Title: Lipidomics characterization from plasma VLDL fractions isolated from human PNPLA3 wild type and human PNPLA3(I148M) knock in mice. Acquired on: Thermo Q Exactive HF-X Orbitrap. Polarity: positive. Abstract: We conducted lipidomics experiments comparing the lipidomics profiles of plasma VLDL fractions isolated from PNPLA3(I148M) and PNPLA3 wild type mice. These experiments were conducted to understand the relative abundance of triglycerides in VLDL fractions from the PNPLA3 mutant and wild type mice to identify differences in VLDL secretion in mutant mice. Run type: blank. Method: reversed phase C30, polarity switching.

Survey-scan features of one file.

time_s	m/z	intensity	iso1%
953	302.305	1.3e5	-
953	240.108	9.7e4	-
953	335.255	9.4e4	-
953	337.198	8.4e4	-
954	243.019	9.6e4	-
954	292.014	9.0e4	-
955	282.192	9.3e4	-
956	488.504	1.4e5	-
956	466.374	9.2e4	-
956	282.117	8.7e4	-
957	249.146	1.1e5	-
957	270.156	9.5e4	-
958	211.093	1.8e5	-
958	275.277	1.0e5	-
958	281.233	9.9e4	-
958	201.123	8.6e4	-
958	354.285	7.5e4	-
959	667.663	1.2e5	-
959	204.124	1.0e5	-
959	591.565	9.5e4	-
959	224.159	9.5e4	-
959	263.149	9.5e4	-
959	295.151	7.8e4	-
959	208.133	7.5e4	-
960	786.686	1.1e5	-
960	281.160	9.5e4	-
960	341.111	8.6e4	-
961	665.601	1.5e5	-
961	219.086	1.0e5	-
961	341.157	9.9e4	-
962	228.117	1.2e5	-
962	744.674	1.1e5	-
962	261.242	1.1e5	-
962	250.130	9.0e4	-
962	365.192	8.2e4	-
963	266.147	1.2e5	-
963	264.181	1.0e5	-
963	307.188	9.5e4	-
963	369.261	8.9e4	-
963	223.070	8.8e4	-
